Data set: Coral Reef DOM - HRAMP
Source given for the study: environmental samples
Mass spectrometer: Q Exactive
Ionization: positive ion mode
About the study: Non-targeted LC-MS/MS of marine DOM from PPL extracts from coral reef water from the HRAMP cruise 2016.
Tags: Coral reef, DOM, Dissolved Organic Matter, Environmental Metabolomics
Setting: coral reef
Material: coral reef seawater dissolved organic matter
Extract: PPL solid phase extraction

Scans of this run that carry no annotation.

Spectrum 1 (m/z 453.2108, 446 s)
95.0493/492
119.0853/510
133.1012/514
145.1012/523
157.1016/461
161.0960/882
173.0964/993
177.0918/497
195.1177/406
213.1269/543
215.1072/525
255.1377/926
269.1543/421
271.1340/428
283.1309/440
329.1727/436
339.1595/926
361.1659/461
375.1805/996
389.1971/479
403.1768/506
435.2034/999

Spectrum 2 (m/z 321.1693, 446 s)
91.0543/410
93.0700/225
105.0700/182
107.0858/102
109.0648/91
121.0649/999
129.0700/102
133.0649/143
143.0857/89
147.0804/97
161.0598/112
183.1169/191
197.1328/179
207.1175/124
211.1121/89
225.1278/370
243.1384/110
253.1220/158
271.1324/171
289.1440/103
303.1584/134
321.1681/346

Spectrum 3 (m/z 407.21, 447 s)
95.0856/429
109.0653/369
173.0962/506
183.1169/476
185.1327/470
199.1113/454
227.1062/415
241.1216/421
287.1273/388
301.1423/444
311.1623/465
315.1573/465
329.1374/467
343.1523/450
343.1911/457
347.1487/526
361.1638/408
375.1411/696
375.1807/398
389.1564/466
389.1949/567
407.2103/999

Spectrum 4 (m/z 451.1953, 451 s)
95.0856/120
109.0654/112
119.0857/124
171.1171/65
173.0969/64
187.1118/61
201.1277/61
239.1064/65
245.1172/63
271.1323/72
285.1485/68
313.1422/116
317.1380/77
327.1601/133
355.1546/119
373.1635/67
401.1568/61
415.2151/129
419.1694/179
433.1835/173
447.3492/72
451.1904/999

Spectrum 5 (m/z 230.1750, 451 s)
79.0544/23
81.0701/31
83.0855/18
93.0699/51
95.0856/33
97.0648/53
107.0855/58
109.1012/20
111.0806/20
111.1167/21
114.0913/15
121.1011/24
135.1168/296
145.1011/25
152.1434/137
153.1274/190
163.1117/57
170.1539/56
180.1384/56
181.1222/21
198.1488/999
199.1332/15

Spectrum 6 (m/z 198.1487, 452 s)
81.0701/159
83.0858/61
93.0699/251
95.0855/181
97.0648/229
100.0755/84
107.0856/325
109.1010/145
111.0805/88
111.1172/72
114.0916/83
115.9641/166
121.1012/88
126.9552/159
135.1168/650
139.1112/46
152.1432/717
153.1275/245
170.1544/167
174.9854/54
180.1376/64
198.1485/999

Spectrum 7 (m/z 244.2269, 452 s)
81.0701/45
83.0856/49
84.0810/7
93.0699/17
95.0854/54
97.0650/20
97.1013/63
100.0760/18
107.0856/30
109.1011/21
111.0803/21
111.1167/24
121.1012/38
123.1167/8
125.0958/17
135.1172/31
177.1638/46
195.1742/17
212.2009/468
226.1815/33
226.2162/119
244.2271/999

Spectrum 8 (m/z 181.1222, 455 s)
75.0443/18
79.0544/126
91.0542/29
93.0699/181
105.0699/223
107.0855/999
121.0410/15
121.1012/924
128.0488/12
130.0464/14
131.0854/69
137.0541/38
149.0961/519
181.1222/77

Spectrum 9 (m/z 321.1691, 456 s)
119.0855/113
143.0852/152
145.1013/84
157.1019/132
171.1172/91
173.0964/83
183.1166/129
187.1123/82
197.1325/94
215.1434/92
225.1274/154
229.1225/112
243.1375/169
253.1217/87
257.1534/113
261.1483/96
271.1307/119
275.1636/145
285.1486/87
289.1416/130
303.1580/263
321.1679/999

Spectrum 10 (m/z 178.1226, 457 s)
88.0216/10
91.0543/116
94.0652/34
119.0492/388
178.1227/999

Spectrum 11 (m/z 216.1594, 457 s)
75.0444/28
79.0545/53
81.0700/35
91.0543/13
93.0700/84
95.0856/25
97.0648/13
105.0700/163
107.0856/751
109.0649/145
111.0440/36
121.1012/829
123.1167/12
125.0961/23
129.0910/13
131.0856/89
139.1118/67
149.0962/999
167.1068/275
174.0544/23
181.1224/598
199.1327/26

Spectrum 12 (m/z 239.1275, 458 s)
95.0493/45
105.0336/999
117.0547/185
117.0912/27
119.0856/11
123.0446/16
123.0804/12
149.0598/334
161.0960/14
163.0755/551
179.1067/20
221.1542/12
239.1256/30
